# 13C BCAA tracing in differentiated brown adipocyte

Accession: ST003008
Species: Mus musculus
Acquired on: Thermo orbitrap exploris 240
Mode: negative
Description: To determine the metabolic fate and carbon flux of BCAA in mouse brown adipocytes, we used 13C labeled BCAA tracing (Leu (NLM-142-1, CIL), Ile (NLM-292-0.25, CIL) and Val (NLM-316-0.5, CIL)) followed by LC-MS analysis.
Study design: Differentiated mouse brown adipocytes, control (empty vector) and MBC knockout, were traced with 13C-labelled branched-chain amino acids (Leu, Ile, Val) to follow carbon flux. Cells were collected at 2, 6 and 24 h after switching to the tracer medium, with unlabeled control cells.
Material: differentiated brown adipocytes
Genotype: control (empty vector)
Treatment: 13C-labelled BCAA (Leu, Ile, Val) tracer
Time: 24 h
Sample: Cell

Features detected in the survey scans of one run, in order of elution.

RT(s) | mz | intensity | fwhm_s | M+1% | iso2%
309 | 155.0018 | 8.4e5 | 28 | - | -
309 | 444.2036 | 5.1e5 | 3 | - | -
309 | 203.0856 | 4.4e5 | 9 | - | -
309 | 218.0943 | 4.3e5 | 7 | - | -
309 | 437.2339 | 3.9e5 | 3 | - | -
309 | 220.1103 | 3.6e5 | 8 | - | -
309 | 437.2294 | 3.0e5 | 4 | - | -
309 | 218.1143 | 2.8e5 | 3 | - | -
309 | 244.0998 | 2.4e5 | 9 | - | -
309 | 678.2930 | 2.3e5 | 3 | 45 | -
309 | 385.0725 | 2.2e5 | 9 | - | -
309 | 475.1700 | 2.2e5 | 7 | 22 | -
309 | 319.0552 | 2.0e5 | 7 | - | -
309 | 304.0844 | 1.9e5 | 7 | - | -
309 | 179.0382 | 1.8e5 | 22 | - | -
309 | 700.2899 | 1.7e5 | 3 | 53 | -
309 | 282.0967 | 1.6e5 | 9 | - | -
309 | 522.1795 | 1.5e5 | 3 | - | -
309 | 306.1308 | 1.3e5 | 7 | - | -
309 | 538.1569 | 1.3e5 | 6 | - | -
309 | 480.1660 | 1.2e5 | 7 | - | -
309 | 221.1112 | 1.1e5 | 7 | - | -
309 | 100.0040 | 1.1e5 | 56 | - | -
309 | 363.1404 | 1.1e5 | 7 | - | -
309 | 109.3046 | 9.5e4 | 3 | - | -
309 | 319.1150 | 8.6e4 | 8 | - | -
309 | 678.3092 | 8.5e4 | 4 | - | -
309 | 360.1148 | 8.4e4 | 8 | - | -
309 | 549.1741 | 7.8e4 | 7 | - | -
309 | 447.2046 | 7.8e4 | 6 | - | -
309 | 333.0999 | 7.7e4 | 8 | - | -
310 | 202.0724 | 7.5e5 | 10 | - | -
310 | 75.0088 | 5.0e5 | 14 | - | -
310 | 316.0808 | 1.8e5 | 9 | - | -
310 | 517.1546 | 1.3e5 | 7 | - | -
310 | 292.0361 | 9.5e4 | 8 | - | -
310 | 369.1332 | 8.4e4 | 5 | - | -
310 | 256.2365 | 7.5e4 | 36 | - | -
311 | 272.0625 | 4.3e5 | 3 | - | -
311 | 428.1771 | 3.0e5 | 5 | 16 | -
311 | 245.0433 | 1.7e5 | 7 | - | -
311 | 316.0717 | 8.4e4 | 9 | - | -
312 | 376.0923 | 2.8e5 | 9 | 20 | -
312 | 202.0267 | 1.8e5 | 15 | - | -
312 | 300.0943 | 1.7e5 | 8 | - | -
312 | 218.1244 | 1.2e5 | 5 | - | -
313 | 318.0289 | 9.2e5 | 8 | - | -
313 | 332.0965 | 6.8e5 | 9 | - | -
313 | 446.2032 | 3.6e5 | 3 | - | -
313 | 203.0866 | 3.5e5 | 8 | - | -
313 | 308.0560 | 1.7e5 | 15 | - | -
313 | 382.1093 | 1.7e5 | 9 | 28 | -
313 | 301.1101 | 1.6e5 | 8 | - | -
313 | 458.0958 | 1.3e5 | 9 | - | -
313 | 372.1772 | 1.2e5 | 8 | - | -
313 | 109.3047 | 8.9e4 | 3 | - | -
313 | 641.0909 | 8.7e4 | 10 | - | -
313 | 71.0493 | 7.7e4 | 3 | - | -
313 | 322.0774 | 1.1e6 | 9 | - | -
313 | 88.0404 | 8.0e5 | 3 | - | -
313 | 160.0615 | 6.4e5 | 4 | 12 | 9
313 | 119.0350 | 5.5e5 | 78 | 6 | -
313 | 219.1008 | 4.5e5 | 8 | - | -
313 | 146.0823 | 2.6e5 | 4 | - | -
313 | 321.0810 | 2.5e5 | 9 | - | -
313 | 278.0593 | 1.9e5 | 8 | - | -
313 | 364.1235 | 1.4e5 | 9 | - | -
313 | 298.0298 | 1.3e5 | 9 | - | -
313 | 201.0709 | 1.2e5 | 8 | - | -
313 | 495.1730 | 1.1e5 | 3 | - | -
313 | 392.0686 | 7.8e4 | 8 | - | -
314 | 276.0621 | 7.6e5 | 9 | - | -
314 | 135.1042 | 6.2e5 | 4 | - | -
314 | 134.8947 | 5.2e5 | 3 | - | -
314 | 132.8680 | 1.6e5 | 4 | - | -
314 | 136.8918 | 1.4e5 | 3 | - | -
314 | 305.0969 | 1.2e5 | 4 | - | -
314 | 134.8651 | 1.0e5 | 4 | - | -
314 | 247.0403 | 7.8e4 | 5 | - | -
315 | 182.0319 | 9.3e5 | 3 | - | -
315 | 222.1348 | 4.4e5 | 3 | - | -
315 | 294.0970 | 2.3e5 | 5 | - | -
315 | 114.9363 | 2.2e5 | 11 | - | -
315 | 278.1193 | 2.2e5 | 5 | - | -
315 | 242.0784 | 1.2e5 | 12 | - | -
315 | 258.0562 | 9.1e4 | 9 | - | -
315 | 116.9725 | 7.8e4 | 19 | - | -
316 | 172.9579 | 1.2e5 | 20 | - | -
316 | 223.0201 | 8.8e4 | 18 | - | -
316 | 318.1045 | 7.5e4 | 3 | - | -
316 | 376.0995 | 7.3e4 | 8 | - | -
317 | 219.9776 | 1.4e5 | 18 | - | -
317 | 192.9586 | 9.5e4 | 18 | - | -
318 | 283.0785 | 8.8e5 | 6 | 13 | 6
318 | 197.0430 | 4.6e5 | 20 | 8 | -
318 | 256.0596 | 1.8e5 | 7 | - | -
319 | 307.1124 | 5.4e5 | 4 | 15 | -
319 | 124.9841 | 3.7e5 | 3 | - | -
319 | 351.1016 | 3.6e5 | 4 | 17 | -
319 | 279.0576 | 3.6e5 | 3 | - | -
319 | 306.0766 | 2.9e5 | 3 | - | -
319 | 184.0324 | 2.2e5 | 3 | - | -
319 | 119.9470 | 2.0e5 | 9 | - | -
319 | 252.0385 | 1.6e5 | 3 | - | -
319 | 238.0834 | 1.3e5 | 6 | - | -
319 | 357.0483 | 1.0e5 | 5 | - | -
319 | 259.0937 | 1.0e5 | 8 | 25 | -
319 | 373.0836 | 7.6e4 | 4 | - | -
320 | 335.0670 | 3.0e5 | 7 | 17 | -
320 | 354.0738 | 1.4e5 | 6 | 23 | -
320 | 185.0126 | 1.2e5 | 4 | - | -
322 | 306.0332 | 2.1e5 | 4 | - | -
322 | 233.0214 | 2.0e5 | 4 | - | -
322 | 372.0584 | 8.1e4 | 4 | - | -
322 | 388.0360 | 7.8e4 | 4 | - | -
322 | 285.0941 | 7.6e4 | 5 | - | -
323 | 155.0018 | 6.2e5 | 11 | 5 | -
323 | 230.0469 | 2.5e5 | 4 | - | -
323 | 290.0556 | 1.9e5 | 4 | - | -
323 | 116.0354 | 1.4e5 | 7 | 12 | -
324 | 146.0459 | 2.4e5 | 5 | - | -
324 | 89.0254 | 2.4e5 | 3 | - | -
324 | 296.0989 | 1.5e5 | 5 | - | -
324 | 114.9363 | 1.4e5 | 4 | - | -
324 | 227.0675 | 1.2e5 | 6 | - | -
324 | 92.0345 | 9.9e5 | 3 | - | -
324 | 396.0869 | 6.7e5 | 3 | 16 | -
324 | 134.8947 | 5.2e5 | 17 | - | -
324 | 355.0730 | 5.2e5 | 5 | 14 | 3
324 | 369.0678 | 2.6e5 | 3 | - | -
324 | 245.0434 | 1.8e5 | 8 | - | -
324 | 667.1909 | 1.6e5 | 4 | - | -
324 | 136.8917 | 1.5e5 | 18 | - | -
324 | 418.0689 | 1.3e5 | 5 | - | -
324 | 391.0499 | 1.2e5 | 3 | - | -
324 | 139.0262 | 1.2e5 | 6 | - | -
324 | 371.0645 | 1.2e5 | 3 | - | -
324 | 308.0480 | 1.0e5 | 7 | - | -
324 | 171.0275 | 8.0e4 | 9 | - | -
325 | 431.0594 | 1.9e5 | 5 | 18 | -
325 | 91.0311 | 1.8e5 | 11 | - | -
325 | 88.0040 | 1.4e5 | 17 | - | -
325 | 415.0819 | 1.2e5 | 4 | 23 | -
325 | 437.0764 | 1.0e5 | 6 | - | -
325 | 434.1240 | 9.4e4 | 3 | - | -
325 | 371.0463 | 8.1e4 | 5 | - | -
326 | 235.9738 | 1.1e5 | 38 | - | -
326 | 202.0292 | 7.3e4 | 21 | - | -
327 | 174.9925 | 1.8e5 | 19 | - | -
328 | 102.0197 | 2.4e5 | 7 | - | -
328 | 143.9915 | 1.1e5 | 6 | - | -
328 | 359.0143 | 9.6e4 | 10 | 14 | -
329 | 116.9286 | 2.9e5 | 17 | - | -
329 | 299.0065 | 2.6e5 | 21 | 11 | -
329 | 203.0232 | 1.9e5 | 38 | 7 | -
329 | 283.0288 | 1.7e5 | 18 | 12 | 16
329 | 236.9529 | 9.0e4 | 10 | - | -
330 | 373.0836 | 7.5e5 | 4 | 14 | -
330 | 229.1347 | 6.6e5 | 3 | 15 | -
330 | 414.0975 | 5.7e5 | 3 | - | -
330 | 449.0701 | 2.8e5 | 4 | 16 | -
330 | 436.0795 | 1.8e5 | 4 | - | -
330 | 433.0925 | 1.8e5 | 3 | - | -
330 | 389.0577 | 1.5e5 | 4 | - | -
330 | 451.0273 | 1.5e5 | 2 | - | -
330 | 455.0870 | 1.5e5 | 4 | - | -
330 | 158.9391 | 1.3e5 | 12 | - | -
330 | 531.0734 | 1.2e5 | 3 | - | -
330 | 324.0509 | 9.1e4 | 4 | - | -
330 | 409.0604 | 8.7e4 | 4 | - | -
330 | 273.1247 | 8.4e4 | 3 | - | -
330 | 515.0957 | 7.5e4 | 3 | - | -
331 | 194.9059 | 4.5e5 | 9 | - | -
331 | 202.0739 | 2.3e5 | 7 | - | -
332 | 124.0074 | 5.4e5 | 2 | - | -
332 | 156.9909 | 2.6e5 | 37 | - | -
332 | 235.9537 | 1.7e5 | 9 | - | -
332 | 211.0014 | 1.6e5 | 8 | - | -
333 | 208.9850 | 6.6e5 | 3 | - | -
333 | 315.0809 | 8.5e4 | 4 | - | -
334 | 206.0104 | 2.7e5 | 13 | - | -
334 | 281.9967 | 2.5e5 | 7 | - | -
334 | 346.9896 | 1.8e5 | 6 | - | -
334 | 418.0004 | 1.7e5 | 2 | - | -
334 | 266.0191 | 1.4e5 | 7 | - | -
334 | 331.0128 | 1.1e5 | 6 | - | -
334 | 272.0075 | 8.5e4 | 2 | - | -
334 | 476.1167 | 4.9e5 | 4 | 17 | 8
334 | 646.0489 | 2.3e5 | 5 | 11 | -
334 | 536.9967 | 1.1e5 | 5 | - | -
334 | 334.0816 | 7.6e4 | 3 | - | -
336 | 874.0957 | 1.0e6 | 4 | 43 | 31
336 | 749.0809 | 9.7e5 | 5 | 20 | 28
336 | 119.9762 | 8.9e5 | 4 | - | -
336 | 125.0107 | 7.7e5 | 5 | - | -
336 | 79.9573 | 3.1e5 | 5 | - | -
336 | 811.5887 | 2.9e5 | 3 | 56 | -
336 | 125.0068 | 2.2e5 | 5 | - | -
336 | 122.9758 | 2.0e5 | 5 | - | -
336 | 874.5968 | 1.9e5 | 3 | 74 | 24
